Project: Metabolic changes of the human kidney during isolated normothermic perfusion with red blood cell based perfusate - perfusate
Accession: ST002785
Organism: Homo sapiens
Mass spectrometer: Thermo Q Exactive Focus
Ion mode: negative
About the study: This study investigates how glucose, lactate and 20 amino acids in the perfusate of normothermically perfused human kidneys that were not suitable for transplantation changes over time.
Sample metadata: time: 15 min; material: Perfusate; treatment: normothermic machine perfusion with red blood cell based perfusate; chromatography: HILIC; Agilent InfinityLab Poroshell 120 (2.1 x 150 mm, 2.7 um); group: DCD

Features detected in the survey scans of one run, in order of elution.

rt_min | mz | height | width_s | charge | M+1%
12.18 | 309.900 | 5.8e4 | 7 | - | -
12.18 | 276.972 | 5.5e4 | 12 | - | -
12.18 | 501.995 | 8.0e4 | 15 | - | -
12.18 | 604.794 | 6.6e4 | 14 | - | -
12.18 | 176.935 | 5.4e4 | 3 | - | -
12.18 | 256.966 | 5.1e4 | 10 | - | -
12.18 | 430.299 | 4.0e4 | 14 | - | -
12.19 | 86.975 | 4.9e4 | 7 | - | -
12.19 | 258.944 | 4.3e4 | 11 | - | -
12.19 | 452.937 | 3.7e4 | 6 | - | -
12.19 | 274.932 | 2.5e5 | 16 | - | -
12.19 | 311.893 | 1.1e5 | 12 | - | -
12.19 | 467.047 | 1.1e5 | 13 | - | -
12.19 | 430.832 | 5.8e4 | 11 | - | -
12.20 | 640.752 | 1.3e5 | 10 | - | -
12.20 | 162.982 | 7.7e4 | 20 | - | -
12.20 | 816.712 | 5.3e4 | 8 | - | -
12.20 | 248.889 | 5.0e4 | 3 | - | -
12.20 | 156.012 | 4.9e4 | 9 | - | -
12.20 | 228.004 | 4.6e4 | 6 | - | -
12.20 | 139.000 | 4.6e4 | 17 | - | -
12.20 | 560.776 | 4.4e4 | 6 | - | -
12.20 | 542.054 | 3.6e4 | 4 | - | -
12.21 | 174.900 | 1.2e5 | 14 | - | -
12.21 | 465.041 | 4.7e4 | 5 | - | -
12.21 | 406.877 | 4.4e4 | 7 | - | -
12.21 | 445.794 | 4.2e4 | 15 | - | -
12.21 | 290.890 | 2.3e5 | 14 | - | -
12.21 | 258.918 | 7.8e4 | 16 | - | -
12.21 | 182.094 | 7.3e4 | 5 | - | -
12.21 | 160.968 | 5.7e4 | 7 | - | -
12.22 | 348.845 | 1.2e5 | 10 | - | -
12.22 | 185.941 | 5.5e4 | 4 | - | -
12.22 | 428.830 | 2.4e5 | 13 | - | -
12.22 | 214.916 | 2.3e5 | 17 | - | -
12.22 | 250.868 | 1.8e5 | 14 | - | -
12.22 | 101.024 | 1.3e5 | 25 | - | -
12.22 | 466.787 | 8.6e4 | 9 | - | -
12.22 | 157.043 | 8.4e4 | 6 | - | -
12.22 | 501.001 | 6.9e4 | 10 | - | -
12.22 | 241.217 | 5.2e4 | 19 | - | -
12.22 | 347.003 | 3.5e4 | 4 | - | -
12.23 | 287.082 | 1.9e5 | 35 | - | -
12.23 | 410.845 | 7.6e4 | 9 | - | -
12.23 | 446.073 | 7.0e4 | 13 | - | -
12.23 | 168.050 | 6.8e4 | 4 | - | -
12.23 | 173.282 | 5.7e4 | 3 | - | -
12.23 | 486.854 | 5.2e4 | 13 | - | -
12.23 | 294.894 | 3.7e4 | 5 | - | -
12.23 | 90.028 | 5.9e4 | 22 | - | -
12.23 | 154.966 | 4.0e4 | 9 | - | -
12.23 | 759.780 | 3.2e4 | 4 | - | -
12.23 | 642.750 | 3.2e4 | 6 | - | -
12.23 | 354.924 | 3.2e4 | 8 | - | -
12.24 | 115.007 | 2.6e5 | 2 | - | -
12.24 | 139.975 | 1.5e5 | 15 | - | -
12.24 | 445.079 | 8.4e4 | 14 | - | -
12.24 | 139.994 | 7.9e4 | 12 | - | -
12.24 | 583.819 | 5.2e4 | 11 | - | -
12.24 | 252.944 | 4.2e4 | 7 | - | -
12.24 | 212.996 | 4.0e4 | 3 | - | -
12.25 | 384.056 | 2.4e5 | 16 | - | -
12.25 | 408.866 | 1.7e5 | 12 | - | -
12.25 | 312.869 | 1.5e5 | 11 | - | -
12.25 | 346.856 | 1.3e5 | 12 | - | -
12.25 | 352.944 | 6.7e4 | 12 | - | -
12.25 | 296.874 | 6.2e4 | 12 | - | -
12.25 | 678.706 | 6.2e4 | 8 | - | -
12.25 | 245.015 | 3.8e4 | 5 | - | -
12.25 | 194.946 | 1.1e5 | 12 | - | -
12.25 | 597.974 | 6.7e4 | 10 | - | -
12.25 | 143.071 | 6.2e4 | 17 | - | -
12.25 | 255.971 | 4.1e4 | 3 | - | -
12.25 | 482.033 | 4.1e4 | 12 | - | -
12.26 | 256.939 | 7.2e4 | 3 | - | -
12.26 | 76.979 | 7.2e4 | 6 | - | -
12.27 | 168.050 | 6.0e4 | 2 | - | -
12.27 | 79.957 | 4.2e4 | 3 | - | -
12.27 | 144.973 | 4.1e4 | 11 | - | -
12.27 | 162.894 | 3.9e4 | 2 | - | -
12.28 | 160.949 | 1.5e5 | 15 | - | -
12.28 | 116.959 | 1.1e5 | 12 | - | -
12.28 | 174.012 | 6.6e4 | 18 | - | -
12.28 | 344.818 | 5.4e4 | 22 | - | -
12.28 | 95.986 | 4.7e4 | 17 | - | -
12.28 | 350.745 | 4.2e4 | 6 | - | -
12.28 | 167.984 | 3.2e4 | 3 | - | -
12.28 | 174.907 | 9.2e4 | 5 | - | -
12.28 | 156.894 | 8.3e4 | 4 | - | -
12.28 | 123.989 | 4.7e4 | 6 | - | -
12.28 | 274.938 | 4.6e4 | 2 | - | -
12.28 | 562.765 | 4.5e4 | 10 | - | -
12.28 | 248.974 | 4.5e4 | 6 | - | -
12.28 | 386.052 | 4.1e4 | 12 | - | -
12.29 | 212.957 | 1.6e5 | 13 | - | -
12.29 | 168.050 | 7.2e4 | 9 | - | -
12.29 | 160.968 | 6.2e4 | 9 | - | -
12.29 | 233.880 | 4.2e4 | 3 | - | -
12.29 | 192.957 | 2.7e5 | 17 | - | -
12.29 | 294.903 | 7.3e4 | 9 | - | -
12.29 | 98.967 | 5.1e4 | 35 | - | -
12.29 | 290.934 | 4.3e4 | 12 | - | -
12.29 | 159.974 | 3.3e4 | 2 | - | -
12.30 | 157.043 | 8.5e4 | 4 | - | -
12.30 | 386.035 | 7.1e4 | 12 | - | -
12.30 | 86.975 | 4.0e4 | 4 | - | -
12.30 | 116.978 | 3.6e4 | 10 | - | -
12.30 | 348.000 | 3.6e4 | 5 | - | -
12.30 | 143.022 | 1.2e5 | 4 | - | -
12.30 | 264.961 | 5.4e4 | 11 | - | -
12.30 | 236.861 | 4.5e4 | 10 | - | -
12.31 | 156.895 | 6.1e4 | 1 | - | -
12.31 | 111.020 | 4.1e4 | 15 | - | -
12.31 | 399.838 | 3.6e4 | 8 | - | -
12.32 | 662.732 | 4.9e4 | 4 | - | -
12.33 | 125.900 | 5.8e4 | 5 | - | -
12.33 | 450.813 | 5.4e4 | 5 | - | -
12.33 | 290.861 | 4.8e4 | 6 | - | -
12.33 | 98.972 | 3.6e4 | 4 | - | -
12.33 | 75.009 | 3.6e4 | 10 | - | -
12.33 | 111.009 | 2.0e5 | 8 | - | -
12.33 | 624.777 | 9.9e4 | 4 | - | -
12.33 | 394.872 | 5.3e4 | 4 | - | -
12.33 | 411.862 | 5.1e4 | 5 | - | -
12.33 | 546.791 | 3.9e4 | 4 | - | -
12.34 | 586.822 | 2.1e5 | 6 | - | -
12.34 | 343.821 | 9.6e4 | 5 | - | -
12.34 | 207.014 | 4.6e4 | 2 | - | -
12.34 | 83.033 | 4.1e4 | 12 | - | -
12.34 | 544.802 | 3.1e4 | 2 | - | -
12.34 | 296.895 | 1.4e5 | 5 | - | -
12.34 | 289.076 | 1.1e5 | 6 | - | -
12.34 | 117.019 | 9.7e4 | 26 | - | -
12.34 | 220.887 | 6.7e4 | 5 | - | -
12.34 | 334.850 | 4.6e4 | 5 | - | -
12.34 | 209.030 | 3.7e4 | 3 | - | -
12.34 | 325.184 | 3.6e4 | 4 | - | -
12.35 | 392.892 | 2.8e5 | 6 | - | -
12.35 | 166.022 | 1.5e5 | 12 | - | -
12.35 | 344.319 | 1.2e5 | 4 | - | -
12.35 | 149.009 | 1.1e5 | 3 | - | -
12.35 | 330.882 | 1.1e5 | 7 | - | -
12.35 | 412.856 | 1.1e5 | 5 | - | -
12.35 | 76.979 | 9.1e4 | 3 | - | -
12.35 | 236.918 | 8.8e4 | 6 | - | -
12.35 | 158.046 | 7.1e4 | 5 | - | -
12.35 | 180.951 | 6.1e4 | 5 | - | -
12.35 | 118.999 | 5.3e4 | 5 | - | -
12.35 | 122.033 | 4.4e4 | 25 | - | -
12.35 | 430.848 | 3.6e4 | 5 | - | -
12.35 | 334.869 | 3.1e4 | 6 | - | -
12.35 | 252.905 | 1.2e5 | 9 | - | -
12.35 | 190.035 | 8.2e4 | 3 | - | -
12.35 | 214.940 | 5.5e4 | 4 | - | -
12.35 | 153.992 | 4.5e4 | 6 | - | -
12.35 | 117.056 | 3.7e4 | 13 | - | -
12.36 | 315.041 | 2.0e5 | 3 | - | -
12.36 | 205.035 | 1.4e5 | 4 | - | -
12.36 | 163.024 | 1.0e5 | 4 | - | -
12.36 | 156.012 | 5.3e4 | 8 | - | -
12.36 | 241.012 | 5.1e4 | 2 | - | -
12.36 | 143.035 | 4.7e4 | 2 | - | -
12.36 | 160.969 | 3.9e4 | 3 | - | -
12.37 | 161.045 | 2.5e5 | 6 | - | -
12.37 | 234.894 | 2.3e5 | 7 | - | -
12.37 | 332.871 | 2.1e5 | 7 | - | -
12.37 | 162.041 | 1.6e5 | 3 | - | -
12.37 | 530.817 | 1.1e5 | 5 | - | -
12.37 | 186.077 | 9.4e4 | 10 | - | -
12.37 | 247.990 | 6.9e4 | 2 | - | -
12.37 | 191.056 | 6.8e4 | 5 | - | -
12.37 | 582.001 | 6.0e4 | 9 | - | -
12.37 | 272.063 | 5.5e4 | 21 | - | -
12.37 | 96.977 | 4.5e4 | 13 | - | -
12.37 | 276.950 | 4.5e4 | 3 | - | -
12.37 | 228.004 | 4.1e4 | 3 | - | -
12.37 | 157.050 | 1.4e5 | 10 | - | -
12.37 | 608.804 | 1.3e5 | 5 | - | -
12.37 | 376.963 | 7.0e4 | 7 | - | -
12.37 | 132.030 | 6.5e4 | 3 | - | -
12.37 | 646.759 | 5.8e4 | 6 | - | -
12.37 | 205.071 | 3.8e4 | 3 | - | -
12.37 | 144.030 | 3.2e4 | 3 | - | -
12.38 | 195.051 | 2.6e5 | 5 | - | -
12.38 | 630.785 | 1.1e5 | 6 | - | -
12.38 | 80.012 | 9.4e4 | 4 | - | -
12.38 | 668.741 | 6.3e4 | 4 | - | -
12.38 | 224.096 | 5.4e4 | 16 | - | -
12.38 | 521.981 | 5.3e4 | 6 | - | -
12.38 | 528.828 | 5.1e4 | 8 | - | -
12.38 | 274.887 | 2.4e5 | 6 | - | -
12.38 | 570.848 | 2.2e5 | 8 | - | -
12.38 | 134.973 | 8.1e4 | 9 | - | -
12.38 | 318.895 | 6.4e4 | 8 | - | -
12.38 | 264.934 | 5.9e4 | 3 | - | -
12.38 | 659.987 | 5.4e4 | 5 | - | -
12.38 | 314.889 | 4.9e4 | 3 | - | -
12.38 | 318.921 | 4.7e4 | 5 | - | -
12.38 | 442.934 | 3.3e4 | 2 | - | -
12.39 | 336.971 | 1.6e5 | 6 | - | -
